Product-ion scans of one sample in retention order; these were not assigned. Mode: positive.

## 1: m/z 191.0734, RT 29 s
96.948 43 / 96.955 69 / 96.961 46 / 109.958 71 / 112.113 60 /
116.952 54 / 117.034 77 / 118.053 80 / 133.091 100

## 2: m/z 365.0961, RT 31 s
101.055 43 / 128.127 45 / 144.057 56 / 164.916 77 / 164.924 100 /
164.932 63 / 184.933 43 / 203.034 54 / 203.044 55 / 219.077 41 /
219.086 61 / 219.095 45 / 227.187 52 / 227.197 51

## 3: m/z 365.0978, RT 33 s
96.917 96 / 96.923 71 / 99.042 71 / 113.083 71 / 114.099 71 /
114.105 80 / 144.049 73 / 144.057 82 / 162.041 80 / 162.049 78 /
191.072 75 / 191.080 92 / 198.088 78 / 365.098 100

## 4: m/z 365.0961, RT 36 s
97.061 45 / 100.037 45 / 103.070 46 / 103.077 45 / 157.044 46 /
180.887 55 / 180.896 87 / 180.904 68 / 183.123 48 / 191.063 48 /
191.072 100 / 191.080 99 / 203.053 54 / 203.062 55

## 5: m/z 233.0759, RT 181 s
110.078 31 / 115.044 27 / 123.053 29 / 126.029 39 / 128.055 40 /
147.045 26 / 148.048 36 / 155.021 29 / 160.042 33 / 161.064 43 /
162.057 67 / 174.060 40 / 175.033 51 / 190.055 100

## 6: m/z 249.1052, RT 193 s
98.052 59 / 98.058 50 / 120.077 74 / 129.063 73 / 131.092 48 /
137.062 39 / 145.057 37 / 146.076 37 / 151.030 100 / 153.066 56 /
154.066 38 / 159.080 79 / 172.054 47 / 193.043 52

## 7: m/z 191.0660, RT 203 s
95.038 73 / 95.044 78 / 105.027 53 / 105.966 58 / 117.069 69 /
119.049 73 / 120.084 58 / 133.011 71 / 135.040 91 / 136.068 71 /
147.037 49 / 151.030 100 / 152.023 44 / 172.096 44

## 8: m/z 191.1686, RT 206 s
95.038 38 / 95.044 35 / 107.047 55 / 114.092 59 / 115.003 55 /
116.054 44 / 120.063 41 / 133.011 100 / 135.092 24 / 150.936 47 /
151.038 38 / 163.037 50 / 163.070 56

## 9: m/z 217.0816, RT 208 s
97.970 47 / 97.977 60 / 97.983 35 / 109.074 49 / 112.982 58 /
115.985 63 / 117.069 79 / 118.040 100 / 119.084 74 / 128.062 74 /
132.082 37 / 191.080 51

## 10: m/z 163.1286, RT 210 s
120.084 85 / 148.110 78 / 152.023 100

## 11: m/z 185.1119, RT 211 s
101.938 85 / 102.124 100 / 117.048 91 / 151.022 85

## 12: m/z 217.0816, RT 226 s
95.081 100 / 95.088 86 / 105.066 75 / 111.073 80 / 115.050 93 /
115.057 79 / 119.056 91 / 119.063 100 / 119.070 89 / 119.077 82 /
132.046 77 / 132.053 100 / 156.043 73 / 174.060 82

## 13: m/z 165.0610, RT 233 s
120.070 53 / 120.077 100 / 120.084 84 / 155.884 63

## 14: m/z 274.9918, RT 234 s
95.075 64 / 95.081 100 / 95.088 100 / 95.094 52 / 114.071 38 /
114.099 40 / 128.998 36 / 130.076 36 / 144.057 36 / 145.057 42 /
145.065 41 / 150.976 38 / 165.063 51 / 191.054 40

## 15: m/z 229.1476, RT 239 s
96.062 74 / 96.069 79 / 100.960 68 / 100.966 84 / 115.050 76 /
115.057 55 / 149.039 100 / 149.046 74 / 155.076 74 / 155.084 63 /
172.121 79 / 172.129 100 / 172.163 71 / 172.171 71

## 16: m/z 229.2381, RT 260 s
115.050 74 / 140.053 57 / 141.069 85 / 142.074 53 / 153.066 78 /
158.064 100 / 168.054 82 / 169.060 52 / 170.069 71 / 171.040 54 /
182.059 46 / 185.054 70 / 188.072 48 / 198.061 100

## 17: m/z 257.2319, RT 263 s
114.982 46 / 141.062 75 / 145.111 59 / 151.046 60 / 157.052 67 /
165.071 94 / 168.046 100 / 169.060 70 / 182.059 59 / 183.089 55 /
196.046 59 / 197.043 70 / 201.057 52 / 214.058 60

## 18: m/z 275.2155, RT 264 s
119.077 64 / 119.084 93 / 119.091 57 / 133.077 57 / 144.049 61 /
159.080 89 / 159.088 66 / 169.044 64 / 169.060 75 / 169.068 100 /
169.077 64 / 183.055 72 / 215.053 67 / 215.062 77

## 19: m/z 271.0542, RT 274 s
121.060 79 / 123.088 76 / 129.071 74 / 155.076 86 / 169.052 88 /
169.060 81 / 169.912 88 / 169.920 74 / 193.980 100 / 193.988 83 /
197.052 83 / 200.023 93 / 200.032 100 / 212.028 76

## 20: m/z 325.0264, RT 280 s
95.050 55 / 99.080 70 / 105.066 62 / 105.072 57 / 135.070 72 /
135.077 70 / 163.061 66 / 163.070 64 / 189.040 79 / 189.049 100 /
189.058 77 / 201.075 60 / 201.085 66 / 245.053 60

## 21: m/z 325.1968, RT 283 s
113.990 80 / 123.046 68 / 133.099 75 / 147.114 100 / 147.122 93 /
167.035 66 / 172.046 73 / 219.048 70 / 219.058 70 / 227.082 73 /
229.029 77 / 237.105 64 / 273.072 75 / 323.266 66

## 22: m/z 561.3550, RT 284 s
197.150 23 / 219.048 38 / 325.015 100 / 411.662 43 / 411.688 63 /
411.765 36 / 453.078 79 / 453.132 30 / 460.107 23 / 466.135 27 /
469.088 32 / 497.072 57 / 499.099 31 / 515.074 48

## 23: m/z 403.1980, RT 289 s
113.090 60 / 120.084 52 / 123.053 53 / 133.099 48 / 143.060 62 /
143.068 52 / 239.006 62 / 267.050 92 / 267.060 100 / 267.071 48 /
297.043 53 / 359.212 48 / 401.240 48 / 403.201 72

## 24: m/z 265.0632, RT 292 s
102.125 29 / 103.057 21 / 105.066 24 / 149.046 19 / 157.060 28 /
160.042 22 / 163.070 57 / 173.056 17 / 191.063 100 / 192.065 36 /
201.085 16 / 203.071 81 / 219.058 25 / 265.061 17

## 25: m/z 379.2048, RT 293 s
121.060 33 / 123.032 53 / 123.039 63 / 123.046 43 / 133.099 32 /
135.107 72 / 135.114 100 / 135.121 67 / 161.121 40 / 161.129 41 /
173.122 34 / 173.131 33 / 201.112 36 / 201.121 41

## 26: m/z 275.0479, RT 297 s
111.040 42 / 121.025 44 / 145.095 60 / 163.143 42 / 169.011 53 /
197.017 45 / 197.052 39 / 201.057 53 / 203.035 39 / 229.048 88 /
232.038 69 / 233.035 43 / 257.047 100 / 275.049 61

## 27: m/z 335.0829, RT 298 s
102.131 37 / 103.057 34 / 165.005 42 / 175.033 34 / 187.081 36 /
201.094 34 / 237.076 34 / 245.043 43 / 274.049 40 / 275.059 100 /
276.071 37 / 292.083 39 / 304.056 40 / 335.088 46

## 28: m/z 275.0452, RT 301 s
128.055 60 / 149.947 65 / 156.082 100 / 156.090 77 / 157.092 58 /
163.013 85 / 163.021 71 / 213.083 71 / 213.092 90 / 228.050 58 /
228.059 81 / 259.047 71 / 259.057 90 / 259.067 77

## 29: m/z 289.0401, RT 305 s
103.051 56 / 105.020 73 / 107.080 41 / 111.026 100 / 119.098 41 /
123.109 39 / 131.055 68 / 141.054 83 / 145.095 73 / 159.970 54 /
169.060 56 / 176.034 59 / 201.121 61 / 233.045 88

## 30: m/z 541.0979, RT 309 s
233.093 40 / 270.100 40 / 270.110 46 / 270.121 45 / 311.309 40 /
311.320 39 / 325.038 38 / 347.122 40 / 378.062 38 / 411.662 76 /
411.688 100 / 411.765 52 / 497.072 45 / 497.086 43

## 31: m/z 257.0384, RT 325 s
97.080 50 / 97.086 64 / 105.072 100 / 110.065 89 / 113.963 66 /
119.077 68 / 120.091 59 / 145.088 59 / 155.084 68 / 159.072 61 /
187.072 55 / 192.012 93 / 214.095 66 / 236.236 55

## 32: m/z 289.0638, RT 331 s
149.062 24 / 159.072 36 / 184.053 22 / 188.081 29 / 189.049 24 /
197.079 22 / 199.063 32 / 201.039 24 / 213.046 45 / 215.062 60 /
225.077 23 / 239.085 26 / 243.059 100 / 272.055 27

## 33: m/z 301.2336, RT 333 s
113.056 100 / 121.067 59 / 131.936 38 / 145.103 38 / 154.097 61 /
170.053 49 / 199.072 39 / 203.170 45 / 206.853 42 / 210.090 45 /
227.073 45 / 229.048 45 / 243.069 39 / 255.045 79

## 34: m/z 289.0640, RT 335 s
97.061 21 / 157.060 24 / 183.080 21 / 187.072 69 / 200.041 50 /
211.049 30 / 214.048 40 / 215.007 21 / 215.072 99 / 216.069 21 /
243.059 100 / 245.023 26 / 271.061 21 / 289.063 28

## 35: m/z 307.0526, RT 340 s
95.050 26 / 113.063 80 / 115.958 34 / 118.074 25 / 123.039 34 /
151.100 32 / 156.122 31 / 159.112 100 / 195.034 30 / 226.031 25 /
261.034 36 / 261.054 34 / 289.020 28 / 290.025 48

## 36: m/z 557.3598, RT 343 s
307.032 32 / 307.043 67 / 307.054 75 / 307.065 50 / 307.076 19 /
307.087 9 / 312.868 69 / 312.891 100 / 312.936 21 / 312.958 62 /
313.172 9 / 411.662 13 / 411.688 15 / 497.072 10

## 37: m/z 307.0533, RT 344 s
95.100 32 / 113.050 65 / 113.056 95 / 113.063 64 / 113.070 35 /
215.062 47 / 215.072 47 / 243.049 39 / 243.059 47 / 243.069 40 /
259.026 33 / 289.052 76 / 289.063 100 / 289.074 70

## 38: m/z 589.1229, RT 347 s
307.043 25 / 307.054 41 / 307.065 31 / 312.868 100 / 312.891 76 /
312.958 51 / 411.662 49 / 411.688 51 / 411.765 29 / 485.054 25 /
513.072 26 / 513.086 26 / 513.101 26 / 541.094 27

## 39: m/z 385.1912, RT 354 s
107.087 21 / 119.091 21 / 145.103 22 / 163.029 19 / 165.071 22 /
179.166 21 / 203.089 20 / 221.121 20 / 227.140 17 / 273.009 19 /
288.049 41 / 289.063 100 / 290.057 30 / 319.157 17

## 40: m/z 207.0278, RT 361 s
120.077 83 / 125.069 81 / 133.965 53 / 145.103 58 / 149.101 100 /
155.900 44 / 165.005 31 / 192.083 25

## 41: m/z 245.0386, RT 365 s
97.042 62 / 102.118 64 / 131.084 66 / 133.011 87 / 133.018 98 /
159.112 81 / 159.120 87 / 184.087 64 / 190.984 72 / 190.993 100 /
191.001 66 / 225.029 79 / 225.039 85 / 225.048 66

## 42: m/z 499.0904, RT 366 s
112.005 29 / 123.046 32 / 123.053 41 / 145.103 29 / 167.060 29 /
167.068 32 / 316.123 32 / 316.134 28 / 327.229 42 / 327.240 49 /
411.662 100 / 411.688 100 / 411.740 32 / 411.765 63

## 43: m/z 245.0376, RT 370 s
95.088 56 / 95.094 55 / 105.059 64 / 105.066 100 / 105.072 76 /
117.021 46 / 119.077 65 / 119.084 79 / 119.091 58 / 130.047 43 /
144.095 44 / 145.088 73 / 145.095 67 / 159.120 43

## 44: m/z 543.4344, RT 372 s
179.038 61 / 203.035 50 / 245.033 44 / 411.662 70 / 411.688 73 /
411.765 40 / 451.052 44 / 469.074 49 / 483.041 53 / 497.072 43 /
498.092 47 / 507.062 70 / 508.078 66 / 525.082 100

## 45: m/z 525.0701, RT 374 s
151.038 18 / 179.030 100 / 193.026 17 / 201.085 31 / 221.036 28 /
268.141 18 / 274.049 18 / 327.079 40 / 328.091 16 / 411.662 65 /
411.688 47 / 411.765 36 / 487.084 47 / 488.094 19

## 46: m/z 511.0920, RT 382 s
98.109 14 / 130.155 18 / 193.043 43 / 203.062 15 / 221.008 20 /
221.046 100 / 222.038 23 / 232.086 16 / 274.060 15 / 411.662 48 /
411.688 48 / 411.765 37 / 433.119 16 / 463.082 17

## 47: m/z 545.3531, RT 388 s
205.039 30 / 243.059 45 / 275.038 36 / 313.025 58 / 411.662 55 /
411.688 79 / 411.765 43 / 463.055 60 / 469.101 34 / 496.039 32 /
497.087 33 / 499.043 32 / 523.061 100 / 524.063 48

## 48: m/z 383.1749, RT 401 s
95.038 45 / 105.033 42 / 109.094 42 / 131.084 46 / 143.083 45 /
147.107 58 / 147.114 100 / 147.122 96 / 147.130 52 / 191.195 42 /
197.141 42 / 245.073 45 / 251.165 51 / 256.152 52

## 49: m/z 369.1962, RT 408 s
95.044 79 / 95.050 91 / 105.066 86 / 105.072 63 / 109.094 100 /
109.101 94 / 119.077 73 / 119.084 87 / 123.046 90 / 123.053 92 /
146.099 70 / 173.131 68 / 188.142 84 / 188.151 91

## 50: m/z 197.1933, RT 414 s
95.050 34 / 95.057 30 / 95.075 24 / 95.081 58 / 95.088 53 /
95.094 28 / 107.054 30 / 107.080 32 / 109.061 100 / 123.088 36 /
133.062 40 / 134.068 31 / 137.018 37 / 151.077 72

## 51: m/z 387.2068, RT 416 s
107.087 57 / 109.101 100 / 131.084 83 / 147.122 77 / 149.140 43 /
157.100 44 / 177.089 48 / 199.099 43 / 203.134 62 / 229.183 40 /
237.057 54 / 255.116 39 / 341.207 46 / 387.206 79

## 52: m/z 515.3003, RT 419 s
102.125 38 / 114.092 39 / 146.099 34 / 161.129 60 / 201.085 48 /
219.058 33 / 270.235 29 / 313.025 33 / 339.052 33 / 368.101 39 /
411.662 88 / 411.688 100 / 411.740 29 / 411.765 50

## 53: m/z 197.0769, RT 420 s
94.982 38 / 94.989 88 / 94.995 85 / 95.001 32 / 107.067 100 /
124.119 97 / 135.048 94 / 138.053 88 / 146.069 53 / 190.055 35

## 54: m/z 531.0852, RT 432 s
162.057 55 / 191.072 34 / 204.885 29 / 263.111 31 / 278.144 29 /
285.092 33 / 411.662 71 / 411.688 87 / 411.765 36 / 453.118 41 /
497.072 52 / 513.058 100 / 514.036 40 / 514.080 51

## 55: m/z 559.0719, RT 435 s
132.090 27 / 257.057 23 / 315.220 17 / 379.212 18 / 411.662 58 /
411.688 52 / 411.765 52 / 469.101 18 / 485.096 16 / 488.080 17 /
500.690 21 / 513.058 20 / 526.043 18 / 559.072 100

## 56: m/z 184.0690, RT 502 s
100.960 11 / 100.966 14 / 100.973 7 / 102.125 100 / 107.041 8 /
120.028 16 / 136.038 17

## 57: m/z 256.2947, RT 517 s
111.073 17 / 117.957 14 / 132.894 14 / 169.995 13 / 175.117 8 /
256.294 100

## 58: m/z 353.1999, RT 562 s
107.047 100 / 107.080 24 / 113.097 11 / 149.054 79 / 154.990 18 /
158.880 9 / 163.029 20 / 165.087 10 / 165.120 12 / 168.095 15 /
180.990 13 / 224.030 10 / 249.096 10 / 270.319 9

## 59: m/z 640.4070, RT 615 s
157.084 32 / 186.144 40 / 196.126 45 / 214.132 93 / 214.904 32 /
217.210 43 / 314.184 50 / 337.125 32 / 379.100 29 / 399.283 32 /
411.662 100 / 411.688 100 / 411.766 65 / 428.282 52

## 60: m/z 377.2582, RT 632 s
95.075 65 / 95.081 100 / 95.088 72 / 97.105 43 / 120.077 42 /
120.084 62 / 120.091 54 / 121.088 47 / 133.099 50 / 184.976 43 /
185.088 50 / 199.081 43 / 199.090 47 / 215.995 47

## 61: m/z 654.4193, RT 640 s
184.070 18 / 196.135 100 / 198.992 19 / 210.145 51 / 214.141 34 /
228.155 27 / 283.978 14 / 351.228 15 / 411.662 32 / 411.688 50 /
411.766 24 / 602.518 21 / 649.853 46 / 649.982 16

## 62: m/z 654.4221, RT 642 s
175.025 33 / 196.126 92 / 199.144 29 / 214.114 32 / 228.175 31 /
314.184 100 / 329.219 44 / 411.662 72 / 411.688 80 / 411.766 60 /
527.311 39 / 533.777 44 / 649.853 64 / 649.982 48

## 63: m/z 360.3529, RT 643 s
95.075 17 / 95.081 31 / 95.088 25 / 102.125 35 / 107.087 14 /
119.077 15 / 121.095 18 / 145.065 16 / 175.151 17 / 177.157 17 /
227.149 19 / 268.287 100 / 269.297 64 / 287.198 21

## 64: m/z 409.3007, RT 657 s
95.075 28 / 95.081 38 / 95.088 29 / 105.066 26 / 107.087 47 /
109.101 32 / 147.114 40 / 175.109 38 / 185.123 28 / 211.141 100 /
212.148 36 / 251.155 30 / 269.182 45 / 391.303 29

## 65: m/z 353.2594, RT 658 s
95.069 62 / 95.075 62 / 111.127 100 / 142.992 62 / 143.981 79 /
144.988 79 / 173.089 87 / 184.985 69 / 222.010 59 / 222.029 54 /
228.175 54 / 254.022 59 / 257.017 56 / 294.171 54

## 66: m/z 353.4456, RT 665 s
95.069 35 / 95.075 81 / 95.081 100 / 95.088 72 / 95.094 29 /
96.081 35 / 96.087 46 / 96.094 39 / 97.092 31 / 109.094 50 /
109.101 54 / 110.098 31 / 175.134 32 / 175.142 31

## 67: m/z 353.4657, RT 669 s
95.075 47 / 95.081 95 / 95.088 100 / 95.094 60 / 95.100 29 /
96.094 19 / 107.080 25 / 107.087 33 / 107.093 21 / 109.094 23 /
109.101 26 / 111.080 19 / 111.113 27 / 123.116 24

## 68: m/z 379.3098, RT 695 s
95.081 75 / 95.088 82 / 95.094 41 / 97.067 47 / 97.092 82 /
97.098 100 / 97.105 53 / 98.096 40 / 98.102 59 / 107.080 40 /
112.126 40 / 127.116 43 / 155.077 44 / 155.084 53

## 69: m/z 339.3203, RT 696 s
95.075 70 / 95.081 85 / 95.088 55 / 102.125 45 / 107.080 100 /
111.107 77 / 121.095 42 / 135.114 45 / 147.114 34 / 157.004 35 /
158.968 40 / 161.089 36 / 162.980 37 / 200.221 31

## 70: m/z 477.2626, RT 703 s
121.095 29 / 121.102 23 / 169.003 22 / 169.011 30 / 169.019 26 /
181.007 32 / 181.015 82 / 181.024 100 / 181.032 73 / 181.041 35 /
189.976 21 / 189.985 29 / 411.663 40 / 411.688 32

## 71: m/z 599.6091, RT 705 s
146.960 52 / 146.968 45 / 192.858 35 / 227.245 42 / 262.246 46 /
262.256 45 / 263.214 49 / 263.224 40 / 298.259 59 / 298.270 47 /
301.206 46 / 411.663 100 / 411.688 100 / 411.766 46

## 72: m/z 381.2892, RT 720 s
95.075 23 / 95.081 66 / 95.088 100 / 95.094 89 / 95.100 46 /
95.106 22 / 101.056 30 / 101.062 28 / 159.104 28 / 159.112 33 /
184.985 25 / 184.993 31 / 216.004 33 / 216.014 40

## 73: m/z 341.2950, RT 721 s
95.075 62 / 95.081 100 / 95.088 86 / 95.094 44 / 97.055 30 /
97.061 50 / 97.067 42 / 97.086 33 / 97.092 86 / 97.098 96 /
97.105 50 / 102.131 32 / 111.080 37 / 111.086 31

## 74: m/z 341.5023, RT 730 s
95.069 34 / 95.075 76 / 95.081 100 / 95.088 77 / 95.094 37 /
97.086 17 / 97.092 47 / 97.098 56 / 97.105 36 / 109.094 28 /
109.101 27 / 117.082 16 / 117.089 29 / 117.096 23

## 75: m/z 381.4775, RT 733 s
95.069 45 / 95.075 50 / 95.081 37 / 95.088 30 / 95.094 39 /
95.100 31 / 96.081 36 / 96.087 46 / 109.087 32 / 109.094 90 /
109.101 100 / 109.107 51 / 161.121 31 / 161.129 32

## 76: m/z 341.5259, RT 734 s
97.055 65 / 97.061 100 / 97.067 68 / 109.087 41 / 109.094 79 /
109.101 71 / 176.946 35 / 176.954 35 / 197.043 50 / 197.052 91 /
197.061 74

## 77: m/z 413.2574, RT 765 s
103.122 23 / 113.016 16 / 156.980 26 / 163.070 21 / 175.092 33 /
189.950 19 / 221.027 29 / 241.033 29 / 252.970 20 / 353.314 19 /
410.336 31 / 411.663 74 / 411.688 100 / 411.740 22

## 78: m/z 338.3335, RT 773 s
95.075 45 / 95.081 96 / 95.088 91 / 95.094 40 / 97.067 58 /
97.073 41 / 97.086 41 / 97.092 89 / 97.098 100 / 97.105 57 /
109.094 42 / 109.101 50 / 135.107 43 / 135.114 50

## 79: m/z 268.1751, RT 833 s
155.884 33 / 155.900 33 / 155.948 50 / 227.609 100 / 227.628 100 /
227.667 50 / 227.686 83

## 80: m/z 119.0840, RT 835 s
110.986 100

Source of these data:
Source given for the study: Fungi
Mass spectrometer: micrOTOF
Preparation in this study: Crude extracts of fungal pure cultures analysed by UPLC-HR-ESI-MS/MS on a micrOTOF instrument.
Sample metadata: material: crude extract of pure culture; setting: root endosphere of plants, Europe; method: UPLC-HR-ESI-MS/MS micrOTOF
Data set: Metabolomics-based chemotaxonomy of root endophytic fungi - UPLC-HR-ESI-MS/MS dataset
Keywords: Endophytes, Fungi
Accession: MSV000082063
